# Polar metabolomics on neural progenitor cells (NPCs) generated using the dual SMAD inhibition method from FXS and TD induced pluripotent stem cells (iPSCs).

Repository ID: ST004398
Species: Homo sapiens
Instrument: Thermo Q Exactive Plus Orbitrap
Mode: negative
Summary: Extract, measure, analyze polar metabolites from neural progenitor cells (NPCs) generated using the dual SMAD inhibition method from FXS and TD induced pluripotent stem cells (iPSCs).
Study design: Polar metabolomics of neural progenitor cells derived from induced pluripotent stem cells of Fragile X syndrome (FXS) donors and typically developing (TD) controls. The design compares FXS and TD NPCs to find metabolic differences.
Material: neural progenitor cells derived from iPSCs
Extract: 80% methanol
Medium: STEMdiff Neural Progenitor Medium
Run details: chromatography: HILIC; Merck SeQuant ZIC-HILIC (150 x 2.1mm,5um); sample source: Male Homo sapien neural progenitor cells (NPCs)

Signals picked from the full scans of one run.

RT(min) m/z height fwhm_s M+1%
8.53 104.034 1.4e6 4 -
8.58 152.001 5.4e6 10 3
8.60 130.050 1.5e7 6 -
8.60 128.034 1.5e7 17 6
8.60 102.055 9.6e6 8 4
8.60 74.023 4.5e6 10 -
8.60 93.033 2.4e6 11 -
8.60 174.030 1.7e6 14 -
8.61 315.081 1.3e6 5 15
8.63 146.045 1.0e8 11 6
8.63 91.029 3.5e6 6 -
8.65 96.968 2.0e7 6 -
8.65 78.958 9.5e6 6 -
8.65 214.048 7.4e6 11 6
8.65 329.112 1.2e6 8 12
8.68 174.040 4.1e8 14 7
8.68 83.024 9.1e6 11 -
8.68 89.023 6.4e6 6 -
8.68 114.018 5.8e6 14 5
8.68 118.040 2.7e6 15 -
8.68 132.029 2.6e6 6 -
8.68 112.039 2.3e6 17 -
8.68 95.960 1.9e6 6 -
8.68 175.037 1.6e6 14 -
8.68 86.023 1.4e6 20 -
8.70 130.050 2.1e7 7 6
8.70 156.029 2.7e6 13 -
8.72 78.958 1.4e7 4 -
8.72 174.046 2.7e6 11 -
8.75 106.040 5.3e7 7 -
8.75 107.035 2.4e7 7 -
8.75 182.058 2.2e7 14 5
8.75 109.039 1.2e7 7 7
8.75 145.051 1.2e7 10 7
8.75 132.056 1.1e7 8 -
8.75 88.039 7.8e6 17 -
8.75 89.023 7.0e6 4 -
8.75 131.035 6.6e6 10 7
8.75 148.051 5.7e6 10 -
8.75 134.035 5.5e6 7 -
8.75 157.051 4.9e6 10 -
8.75 118.040 4.9e6 4 -
8.75 136.050 4.7e6 10 -
8.75 130.040 4.4e6 10 -
8.75 120.055 4.0e6 11 7
8.75 150.066 3.3e6 10 -
8.75 122.984 3.0e6 13 -
8.75 189.077 2.8e6 10 -
8.75 147.067 2.7e6 11 -
8.75 168.042 2.6e6 13 -
8.75 95.960 2.5e6 8 -
8.75 187.062 2.4e6 10 -
8.75 90.008 2.3e6 10 -
8.75 152.011 2.3e6 11 -
8.75 202.073 2.3e6 10 -
8.75 93.008 2.3e6 10 -
8.75 172.062 2.0e6 11 -
8.75 280.036 2.0e6 10 7
8.75 173.046 2.0e6 10 -
8.75 146.035 1.9e6 10 -
8.75 160.051 1.8e6 11 -
8.75 214.073 1.6e6 10 -
8.75 119.024 1.6e6 10 -
8.75 216.089 1.5e6 10 -
8.75 158.046 1.5e6 6 -
8.75 213.089 1.4e6 10 -
8.75 123.019 1.4e6 10 -
8.75 225.089 1.3e6 3 -
8.75 201.078 1.3e6 11 -
8.75 228.089 1.1e6 4 13
8.75 174.066 1.1e6 4 -
8.77 244.059 1.8e7 12 6
8.77 174.049 1.8e6 13 -
8.79 107.035 4.9e6 4 -
8.79 93.033 2.2e6 31 -
8.84 83.024 6.2e6 6 -
8.84 122.035 2.7e6 6 -
8.86 132.029 6.5e7 10 5
8.86 88.039 8.6e6 10 4
8.86 128.034 5.4e6 44 -
8.91 91.029 4.9e6 8 -
8.91 194.012 4.1e6 10 7
8.93 106.040 3.1e7 6 -
8.93 107.035 1.3e7 11 -
8.93 109.039 9.6e6 38 -
8.93 83.024 8.3e6 16 -
8.93 94.979 7.2e6 43 -
8.93 122.035 3.7e6 33 -
8.93 136.051 3.5e6 35 -
8.93 134.035 3.0e6 35 -
8.93 81.044 2.4e6 62 -
8.93 130.040 2.4e6 40 7
8.93 107.024 2.1e6 18 -
8.93 108.019 1.9e6 18 -
8.93 175.062 1.8e6 35 -
8.93 110.035 1.8e6 18 -
8.93 125.034 1.3e6 18 -
8.93 138.066 1.3e6 17 -
8.93 111.019 1.2e6 18 -
9.00 426.023 2.8e6 10 11
9.03 429.058 1.7e6 9 12
9.05 210.028 6.5e6 10 4
9.05 91.029 4.9e6 23 -
9.05 175.024 2.9e6 17 7
9.08 87.007 2.8e6 10 -
9.10 117.018 2.5e6 11 4
9.10 302.534 2.1e6 11 19
9.10 606.075 4.0e7 10 20
9.12 96.968 6.4e6 18 -
9.15 168.990 4.1e6 11 4
9.15 338.989 2.4e6 7 7
9.15 379.029 1.7e6 8 -
9.17 361.018 3.3e6 9 11
9.19 129.018 4.9e6 11 -
9.22 191.019 7.7e6 17 7
9.22 147.029 6.6e6 21 6
9.22 209.030 2.1e6 17 7
9.22 111.008 1.2e6 17 -
9.24 87.007 4.1e6 16 4
9.27 106.040 2.9e7 11 -
9.29 145.013 9.5e6 6 6
9.29 303.013 1.4e6 6 4
9.31 101.023 5.1e6 11 5
9.32 281.031 6.9e6 7 5
9.34 78.958 3.0e7 6 -
9.36 140.011 7.1e7 10 2
9.36 91.029 3.4e6 4 -
9.41 237.989 1.5e7 10 2
9.41 219.978 1.8e6 10 1
9.43 96.965 2.4e6 11 -
9.45 78.958 1.4e8 7 -
9.45 98.972 3.0e6 7 -
9.45 133.013 2.2e6 4 -
9.45 194.955 1.3e6 7 -
9.45 96.964 1.2e6 11 -
9.46 457.889 1.2e6 12 -
9.48 176.935 1.5e8 11 0
9.48 106.040 3.9e7 6 -
9.48 107.035 1.8e7 6 5
9.48 83.024 1.2e7 6 3
9.48 158.924 9.2e6 9 -
9.48 91.029 5.2e6 6 11
9.48 92.024 4.7e6 6 -
9.48 131.035 4.6e6 6 -
9.48 122.035 4.3e6 6 -
9.48 82.028 4.2e6 6 -
9.48 108.019 3.0e6 6 -
9.48 93.008 2.5e6 6 -
9.48 86.023 2.2e6 6 -
9.48 95.024 2.0e6 6 -
9.48 390.901 1.6e6 14 -
9.48 80.962 1.4e6 13 -
9.48 134.071 1.3e6 6 -
9.48 164.046 1.3e6 6 -
9.48 334.880 2.3e6 28 -
9.50 96.968 3.6e8 10 -
9.50 194.946 2.2e8 13 0
9.50 292.924 1.8e7 13 -
9.50 121.028 1.8e6 54 -
9.50 174.946 1.4e6 13 -
9.53 78.958 1.3e8 7 0
9.53 94.979 4.9e6 7 -
9.53 398.886 1.5e6 13 -
9.55 414.846 1.9e7 13 5
9.55 91.029 2.7e6 6 -
9.55 216.928 1.6e6 27 -
9.55 512.823 7.0e6 14 -
9.57 96.972 1.9e6 13 -
9.60 132.056 5.0e6 7 -
9.60 259.023 2.8e6 16 9
9.62 109.039 5.6e6 9 -
9.62 275.022 3.0e6 7 7
9.64 133.013 1.4e8 11 4
9.64 78.958 5.8e7 10 -
9.64 115.002 1.4e7 11 5
9.64 179.055 1.1e7 11 7
9.65 314.906 1.7e6 26 -
9.67 89.023 6.6e6 68 -
9.67 93.033 2.2e6 20 -
9.67 238.977 2.1e6 10 6
9.67 221.060 5.3e6 12 8
9.69 168.990 3.8e6 11 3
9.74 121.028 1.9e6 155 -
9.74 445.054 3.5e6 10 12
9.76 90.008 1.3e6 11 -
9.79 106.040 2.5e7 13 -
9.79 109.039 6.6e6 33 -
9.79 132.056 5.8e6 23 -
9.79 91.029 3.7e6 13 6
9.79 131.035 2.9e6 14 7
9.79 163.062 2.5e6 11 8
9.79 120.056 2.1e6 24 8
9.79 289.033 1.9e6 11 -
9.79 93.008 1.3e6 11 -
9.79 187.062 1.1e6 10 -
9.81 81.044 1.8e6 169 -
9.83 128.034 4.7e6 37 6
9.90 423.023 1.9e6 9 15
9.93 505.989 3.6e7 13 12
9.93 135.029 3.1e7 16 4
9.93 207.014 6.7e6 14 7
9.93 263.475 3.7e6 10 23
9.93 93.033 2.1e6 6 -
9.93 527.958 6.0e6 11 27
9.93 426.023 2.2e6 10 11
9.93 625.935 1.2e6 13 26
9.95 565.048 3.2e7 11 18
9.96 545.969 1.2e6 10 25
9.98 91.029 3.2e6 19 -
9.98 402.995 2.4e6 15 11
10.05 96.968 2.2e7 16 -
10.12 254.913 1.7e6 34 -
10.14 106.040 2.0e7 7 -
10.14 175.035 1.1e6 9 -
10.17 259.022 4.9e6 10 8
10.17 93.033 2.2e6 54 -
10.21 563.114 1.2e6 7 20
10.26 78.958 5.4e6 10 -
10.26 184.985 2.5e6 21 -
10.29 303.084 5.1e7 11 12
10.29 285.073 1.5e7 11 11
10.29 401.061 1.3e7 13 13
10.29 151.037 1.7e6 9 11
10.29 489.077 3.1e6 9 15
10.29 443.017 1.2e6 13 17
10.43 107.035 1.1e7 27 -
10.43 91.029 3.8e6 20 -
10.43 168.980 3.2e6 6 -
10.50 216.928 1.2e6 24 -
10.52 195.007 1.5e6 10 -
10.55 94.979 5.7e6 99 -
10.57 91.029 3.2e6 17 -
10.60 82.040 1.3e6 67 -
10.62 236.023 1.4e6 10 8
10.67 106.040 1.7e7 4 -
10.67 254.991 1.4e6 14 -
10.69 166.974 2.3e6 10 4
10.77 611.145 2.1e7 10 26
10.77 305.069 3.0e6 10 26
10.79 633.128 1.3e6 11 24
10.81 261.073 1.2e6 8 9
10.82 247.057 3.4e6 7 10
10.88 123.044 2.5e6 174 -
10.88 174.937 1.3e6 10 -
10.91 96.959 2.7e7 9 -
10.91 98.955 1.2e6 10 -
10.93 106.040 2.2e7 16 -
10.93 194.927 6.2e6 9 -
10.93 82.028 2.3e6 44 -
10.95 96.959 2.7e7 6 -
10.95 482.962 7.3e6 13 11
10.95 504.930 1.3e6 11 24
11.00 173.008 4.3e6 6 -
11.00 129.018 2.3e6 6 -
11.00 93.033 2.1e6 6 -
11.03 294.994 1.5e6 22 -
11.05 191.019 7.0e7 17 7
11.05 111.008 6.3e6 16 5
11.05 85.028 1.2e6 14 -
11.12 107.035 1.2e7 37 5
11.12 338.989 1.2e7 16 7
11.12 91.029 3.8e6 32 6
11.12 122.035 3.4e6 34 6
11.12 131.035 2.7e6 19 8
11.12 136.051 2.7e6 34 -
11.12 134.035 2.6e6 33 8
11.12 133.051 2.2e6 19 10
11.12 93.033 2.1e6 7 -
11.12 118.040 2.0e6 34 -
11.12 82.028 1.9e6 7 -
11.12 107.024 1.7e6 33 -
11.12 175.062 1.7e6 67 -
11.12 150.066 1.7e6 67 7
11.12 147.067 1.5e6 19 -
11.12 82.040 1.4e6 20 -
11.12 110.035 1.3e6 36 -
11.12 149.046 1.2e6 24 -
11.12 160.051 1.1e6 14 -
11.15 78.958 2.5e6 7 -
11.27 481.978 1.3e6 13 10
11.39 91.029 2.1e6 6 -
11.39 304.079 1.6e6 9 11
11.43 78.958 2.1e6 6 -
11.46 173.008 1.1e6 14 8
11.48 107.035 1.1e7 26 -
11.48 93.008 1.6e6 16 -
11.53 78.958 2.0e6 12 -
11.58 422.088 1.7e6 9 16
11.65 89.023 3.2e6 26 -
11.75 78.958 1.8e6 29 -
11.79 106.040 1.4e7 6 -
11.79 94.979 6.0e6 82 -
11.91 106.040 1.6e7 7 -
11.91 107.035 7.4e6 12 -
11.92 579.028 1.7e6 10 18
12.11 106.040 1.6e7 6 -
12.28 106.040 2.6e7 7 -
12.28 107.035 1.2e7 10 -
12.28 83.024 6.7e6 10 4
12.28 91.029 4.3e6 23 -
12.28 134.035 3.2e6 9 6
12.28 82.028 2.6e6 51 -
12.28 120.055 2.2e6 16 -
12.28 105.045 2.2e6 10 7
12.28 108.019 2.1e6 9 -
12.28 93.008 1.6e6 9 -
12.28 78.958 1.5e6 16 -
12.28 99.019 1.3e6 66 -
12.28 161.046 1.2e6 9 -
12.28 137.035 1.2e6 10 -
12.30 89.023 3.2e6 26 -
12.52 121.028 1.7e6 23 -
12.54 89.023 3.2e6 6 -
12.59 320.062 8.0e7 11 13
12.59 302.052 3.2e7 11 12
12.59 240.051 6.2e6 11 10
12.59 342.044 2.6e6 15 -
12.59 663.115 1.9e6 9 25
12.61 123.044 2.3e6 7 -
12.61 110.023 2.1e6 14 6
12.61 159.526 2.0e6 11 10
12.61 216.051 1.6e6 11 9
12.71 107.035 7.4e6 10 -
12.71 89.023 3.2e6 67 -
12.71 123.044 2.3e6 56 -
12.71 81.044 1.2e6 22 -
12.78 145.097 1.6e6 34 -
12.90 78.958 1.1e6 158 -
13.04 106.040 1.5e7 13 -
13.04 172.957 3.0e6 16 -
13.04 136.050 1.8e6 21 -
13.11 173.103 1.4e7 19 7
13.11 131.081 2.4e6 23 7
13.14 195.085 1.2e6 30 7
13.21 172.957 3.6e6 10 -
13.33 91.029 2.5e6 39 -
13.33 122.035 2.1e6 10 -
13.33 92.024 1.9e6 6 4
13.40 106.040 1.6e7 16 -
13.40 105.044 1.5e6 26 -
13.45 194.905 1.1e6 52 -
13.61 106.040 1.4e7 6 -
13.61 148.050 2.5e6 14 -
13.76 122.035 4.2e6 27 -
13.76 92.024 2.6e6 23 6
13.92 106.040 2.5e7 7 6
13.92 109.039 9.0e6 32 -
13.92 91.029 4.5e6 111 -
13.92 136.050 3.6e6 32 -
13.92 92.024 2.9e6 19 -
13.92 81.044 2.1e6 42 -
13.92 124.050 2.0e6 32 6
13.92 110.035 1.8e6 29 -
13.92 90.008 1.5e6 46 -
13.95 132.056 7.4e6 130 -
13.95 121.051 2.8e6 121 -
14.04 123.044 2.4e6 114 -
14.48 122.035 2.6e6 6 -
14.67 106.040 1.7e7 6 -
14.69 89.023 2.8e6 145 -
14.69 92.024 2.3e6 26 5
14.69 81.044 1.8e6 40 -
14.79 106.040 1.9e7 10 -
14.79 122.035 3.4e6 12 -
14.93 92.024 2.7e6 46 -
15.01 106.040 2.5e7 14 -
15.01 122.035 4.2e6 9 -
15.10 122.035 4.1e6 4 -
15.13 105.045 2.4e6 114 8
15.13 90.008 1.4e6 39 -
15.34 136.050 2.9e6 7 -
15.56 106.040 2.8e7 10 -
15.56 122.035 5.1e6 20 -
15.58 91.029 4.7e6 24 -
15.58 121.051 2.6e6 14 6
15.70 106.040 2.3e7 9 -
15.94 122.035 4.1e6 12 -
15.94 123.044 2.3e6 45 -
16.06 106.040 2.7e7 26 -
16.06 136.050 4.1e6 45 -
16.06 81.044 2.1e6 79 -
16.33 122.035 4.9e6 7 -
16.35 136.050 3.9e6 20 -
16.40 122.035 3.9e6 4 -
